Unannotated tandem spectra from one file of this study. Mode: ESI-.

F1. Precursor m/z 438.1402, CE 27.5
m/z = 61.9883 i = 999.

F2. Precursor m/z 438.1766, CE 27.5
m/z = 59.0138 i = 68; m/z = 61.9883 i = 999; m/z = 375.2018 i = 50.

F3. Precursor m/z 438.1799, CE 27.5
m/z = 61.9883 i = 999.

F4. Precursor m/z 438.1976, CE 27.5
m/z = 61.9883 i = 999; m/z = 375.2022 i = 87.

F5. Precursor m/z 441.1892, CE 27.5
m/z = 59.0137 i = 67; m/z = 61.9881 i = 47; m/z = 71.0137 i = 47; m/z = 109.0295 i = 38; m/z = 119.0504 i = 104; m/z = 163.0397 i = 103; m/z = 441.1898 i = 999.

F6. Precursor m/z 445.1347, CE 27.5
m/z = 59.0138 i = 124; m/z = 61.9883 i = 72; m/z = 71.0138 i = 86; m/z = 89.0244 i = 61; m/z = 113.0244 i = 86; m/z = 133.0295 i = 288; m/z = 135.0451 i = 90; m/z = 161.0243 i = 999; m/z = 179.0348 i = 59; m/z = 445.1324 i = 683.

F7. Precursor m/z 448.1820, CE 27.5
m/z = 59.0138 i = 44; m/z = 61.9883 i = 999.

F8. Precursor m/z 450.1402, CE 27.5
m/z = 61.9883 i = 999.

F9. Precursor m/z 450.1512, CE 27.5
m/z = 59.0137 i = 47; m/z = 61.9883 i = 999; m/z = 93.0344 i = 41; m/z = 122.0611 i = 47; m/z = 152.0716 i = 110; m/z = 190.0509 i = 62; m/z = 191.0559 i = 67; m/z = 222.0767 i = 61; m/z = 387.1557 i = 193.

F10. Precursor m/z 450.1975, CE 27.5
m/z = 59.0137 i = 40; m/z = 61.9883 i = 999.

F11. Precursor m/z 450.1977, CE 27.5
m/z = 61.9883 i = 999.

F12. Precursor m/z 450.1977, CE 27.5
m/z = 61.9883 i = 999.

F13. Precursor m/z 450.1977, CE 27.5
m/z = 61.9883 i = 999.

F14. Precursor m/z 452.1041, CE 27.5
m/z = 61.9882 i = 999.

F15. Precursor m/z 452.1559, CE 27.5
m/z = 59.0137 i = 40; m/z = 61.9883 i = 999.

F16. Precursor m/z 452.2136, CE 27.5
m/z = 59.0137 i = 43; m/z = 61.9883 i = 999.

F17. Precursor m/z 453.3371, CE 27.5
m/z = 416.1574 i = 10; m/z = 453.3370 i = 999.

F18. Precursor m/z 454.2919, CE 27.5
m/z = 61.9882 i = 999.

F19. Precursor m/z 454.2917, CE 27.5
m/z = 61.9883 i = 999.

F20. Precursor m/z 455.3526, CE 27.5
m/z = 69.8525 i = 14; m/z = 455.3525 i = 999.

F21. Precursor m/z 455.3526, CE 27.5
m/z = 69.6611 i = 13; m/z = 407.3315 i = 7; m/z = 455.3526 i = 999.

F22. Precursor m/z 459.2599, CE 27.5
m/z = 59.0138 i = 999.

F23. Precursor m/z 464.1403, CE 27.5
m/z = 61.9883 i = 999.

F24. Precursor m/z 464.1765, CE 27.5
m/z = 59.0137 i = 171; m/z = 61.9882 i = 999.

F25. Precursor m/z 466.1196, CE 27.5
m/z = 61.9883 i = 999; m/z = 191.0559 i = 126.

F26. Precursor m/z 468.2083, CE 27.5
m/z = 61.9883 i = 999.

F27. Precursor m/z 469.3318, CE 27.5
m/z = 423.3281 i = 12; m/z = 469.3316 i = 999.

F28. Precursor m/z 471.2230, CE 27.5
m/z = 59.0138 i = 999.

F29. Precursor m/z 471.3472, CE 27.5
m/z = 471.3474 i = 999.

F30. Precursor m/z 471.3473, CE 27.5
m/z = 471.3474 i = 999.

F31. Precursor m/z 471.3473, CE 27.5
m/z = 471.3473 i = 999.

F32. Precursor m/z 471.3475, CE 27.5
m/z = 61.9882 i = 8; m/z = 69.3028 i = 15; m/z = 471.3476 i = 999.

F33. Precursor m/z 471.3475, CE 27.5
m/z = 393.3160 i = 5; m/z = 423.3257 i = 6; m/z = 471.3474 i = 999.

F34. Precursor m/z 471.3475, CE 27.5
m/z = 393.3146 i = 5; m/z = 471.3474 i = 999.

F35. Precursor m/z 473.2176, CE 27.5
m/z = 59.0138 i = 999.

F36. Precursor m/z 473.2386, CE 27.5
m/z = 59.0137 i = 999.

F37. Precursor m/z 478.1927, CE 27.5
m/z = 61.9883 i = 999.

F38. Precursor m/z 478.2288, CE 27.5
m/z = 59.0138 i = 41; m/z = 61.9883 i = 999; m/z = 107.0502 i = 70.

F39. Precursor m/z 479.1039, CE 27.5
m/z = 60.9930 i = 143; m/z = 88.9880 i = 999.

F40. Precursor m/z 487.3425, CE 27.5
m/z = 469.3309 i = 23; m/z = 487.3424 i = 999.

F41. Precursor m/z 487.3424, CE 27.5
m/z = 409.3090 i = 5; m/z = 487.3423 i = 999.

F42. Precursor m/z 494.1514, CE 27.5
m/z = 61.9883 i = 999.

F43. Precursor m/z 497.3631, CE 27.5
m/z = 61.9881 i = 7; m/z = 497.3633 i = 999.

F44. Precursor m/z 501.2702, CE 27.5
m/z = 59.0138 i = 999.

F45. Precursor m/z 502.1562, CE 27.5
m/z = 61.9883 i = 999.

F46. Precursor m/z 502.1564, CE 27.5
m/z = 61.9883 i = 999.

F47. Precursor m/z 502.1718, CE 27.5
m/z = 59.0138 i = 291; m/z = 61.9883 i = 999; m/z = 439.1756 i = 101.

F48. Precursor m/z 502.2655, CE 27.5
m/z = 61.9883 i = 999.

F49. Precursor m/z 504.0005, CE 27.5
m/z = 59.0137 i = 207; m/z = 61.9883 i = 999; m/z = 174.9925 i = 52; m/z = 203.9998 i = 66; m/z = 217.0028 i = 190; m/z = 218.0060 i = 53; m/z = 219.9773 i = 567; m/z = 360.0166 i = 69; m/z = 361.0133 i = 64; m/z = 361.9867 i = 279.

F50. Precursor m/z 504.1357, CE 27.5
m/z = 61.9883 i = 999; m/z = 163.0400 i = 64; m/z = 178.0634 i = 69; m/z = 193.0867 i = 127.

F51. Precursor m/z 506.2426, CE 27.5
m/z = 61.9883 i = 999; m/z = 71.4024 i = 79; m/z = 159.7476 i = 46; m/z = 202.5575 i = 43; m/z = 216.2010 i = 46; m/z = 231.3095 i = 44; m/z = 247.9868 i = 43.

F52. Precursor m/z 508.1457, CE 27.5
m/z = 61.9883 i = 999.

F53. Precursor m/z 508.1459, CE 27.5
m/z = 59.0138 i = 47; m/z = 61.9883 i = 999; m/z = 147.0450 i = 123.

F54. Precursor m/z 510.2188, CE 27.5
m/z = 61.9883 i = 999.

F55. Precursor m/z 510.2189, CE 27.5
m/z = 61.9883 i = 999.

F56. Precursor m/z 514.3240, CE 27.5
m/z = 61.9883 i = 999.

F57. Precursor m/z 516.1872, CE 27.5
m/z = 61.9883 i = 999; m/z = 453.1913 i = 44.

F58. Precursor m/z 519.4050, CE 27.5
m/z = 59.0138 i = 999.

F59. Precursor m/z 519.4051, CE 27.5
m/z = 59.0138 i = 999.

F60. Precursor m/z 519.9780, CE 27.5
m/z = 59.0137 i = 176; m/z = 61.9883 i = 999; m/z = 174.9923 i = 51; m/z = 217.0027 i = 153; m/z = 218.0061 i = 74; m/z = 219.9773 i = 565; m/z = 361.9851 i = 53; m/z = 375.9955 i = 70; m/z = 377.9655 i = 348; m/z = 378.9841 i = 45.

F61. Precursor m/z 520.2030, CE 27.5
m/z = 59.0138 i = 367; m/z = 61.9883 i = 999.

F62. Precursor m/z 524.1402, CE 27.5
m/z = 61.9883 i = 999.

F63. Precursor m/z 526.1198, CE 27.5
m/z = 61.9883 i = 999.

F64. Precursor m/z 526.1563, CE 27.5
m/z = 61.9883 i = 999; m/z = 491.1546 i = 42.

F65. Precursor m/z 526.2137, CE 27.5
m/z = 61.9883 i = 999.

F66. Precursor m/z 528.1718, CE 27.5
m/z = 61.9883 i = 999.

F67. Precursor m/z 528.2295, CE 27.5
m/z = 61.9883 i = 999.

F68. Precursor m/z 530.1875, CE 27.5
m/z = 61.9883 i = 999.

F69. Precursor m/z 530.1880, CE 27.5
m/z = 61.9883 i = 999.

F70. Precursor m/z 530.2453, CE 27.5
m/z = 61.9883 i = 999.

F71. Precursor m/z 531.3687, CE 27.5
m/z = 59.0137 i = 999.

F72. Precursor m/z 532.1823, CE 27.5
m/z = 61.9883 i = 999.

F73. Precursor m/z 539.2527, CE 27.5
m/z = 96.9600 i = 999; m/z = 539.2528 i = 427.

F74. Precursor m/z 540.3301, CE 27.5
m/z = 61.9883 i = 999; m/z = 455.3519 i = 90; m/z = 540.3300 i = 707.

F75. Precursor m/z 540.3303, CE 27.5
m/z = 61.9883 i = 999; m/z = 455.3524 i = 200; m/z = 540.3301 i = 811.

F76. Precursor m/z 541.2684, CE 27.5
m/z = 96.9601 i = 999; m/z = 541.2682 i = 548.

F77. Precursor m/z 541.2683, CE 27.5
m/z = 96.9600 i = 999; m/z = 541.2682 i = 522.

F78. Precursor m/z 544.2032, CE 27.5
m/z = 61.9883 i = 999.

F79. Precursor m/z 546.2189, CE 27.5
m/z = 61.9883 i = 999.

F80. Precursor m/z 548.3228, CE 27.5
m/z = 59.0138 i = 82; m/z = 61.9883 i = 999.

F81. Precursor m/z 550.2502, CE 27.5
m/z = 61.9883 i = 999.

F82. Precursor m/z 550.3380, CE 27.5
m/z = 61.9883 i = 999.

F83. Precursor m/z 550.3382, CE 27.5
m/z = 61.9883 i = 999.

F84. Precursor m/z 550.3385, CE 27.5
m/z = 61.9883 i = 999.

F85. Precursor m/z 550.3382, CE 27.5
m/z = 61.9883 i = 999.

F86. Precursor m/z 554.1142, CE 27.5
m/z = 61.9883 i = 999; m/z = 91.0189 i = 55; m/z = 108.0216 i = 78; m/z = 135.0087 i = 66; m/z = 137.0244 i = 40; m/z = 152.0116 i = 74; m/z = 243.0659 i = 534; m/z = 447.1294 i = 102.

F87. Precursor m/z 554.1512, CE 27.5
m/z = 61.9883 i = 999.

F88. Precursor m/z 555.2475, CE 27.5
m/z = 96.9600 i = 999; m/z = 555.2477 i = 409.

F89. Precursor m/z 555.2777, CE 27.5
m/z = 61.9882 i = 72; m/z = 99.9258 i = 137; m/z = 100.9337 i = 53; m/z = 115.9207 i = 999; m/z = 116.9206 i = 40; m/z = 555.2778 i = 879.

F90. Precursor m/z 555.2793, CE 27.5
m/z = 61.9883 i = 22; m/z = 80.9651 i = 109; m/z = 94.9809 i = 27; m/z = 99.9258 i = 209; m/z = 100.9337 i = 31; m/z = 115.9207 i = 476; m/z = 116.9286 i = 21; m/z = 225.0074 i = 30; m/z = 555.2787 i = 999.

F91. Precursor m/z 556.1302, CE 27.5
m/z = 61.9883 i = 209; m/z = 133.0295 i = 264; m/z = 135.0451 i = 197; m/z = 150.0322 i = 71; m/z = 151.0401 i = 108; m/z = 161.0243 i = 999; m/z = 179.0349 i = 184; m/z = 203.0348 i = 58; m/z = 475.1239 i = 205; m/z = 493.1349 i = 729.

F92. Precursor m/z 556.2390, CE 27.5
m/z = 59.0138 i = 73; m/z = 61.9883 i = 999; m/z = 525.2689 i = 40.

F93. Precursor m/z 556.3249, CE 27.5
m/z = 61.9883 i = 999; m/z = 471.3470 i = 100; m/z = 556.3248 i = 688.

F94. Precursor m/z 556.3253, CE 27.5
m/z = 61.9883 i = 999; m/z = 471.3480 i = 124; m/z = 556.3247 i = 721.

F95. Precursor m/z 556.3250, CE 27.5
m/z = 61.9883 i = 999; m/z = 471.3469 i = 103; m/z = 556.3250 i = 644.

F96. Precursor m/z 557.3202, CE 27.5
m/z = 61.9883 i = 999.

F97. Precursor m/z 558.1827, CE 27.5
m/z = 61.9883 i = 999.

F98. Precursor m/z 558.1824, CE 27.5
m/z = 61.9883 i = 999.

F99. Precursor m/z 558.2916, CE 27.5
m/z = 61.9883 i = 999.

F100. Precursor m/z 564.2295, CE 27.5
m/z = 61.9883 i = 999.

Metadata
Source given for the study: Forsythia viridissima
MS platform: Q Exactive
Study: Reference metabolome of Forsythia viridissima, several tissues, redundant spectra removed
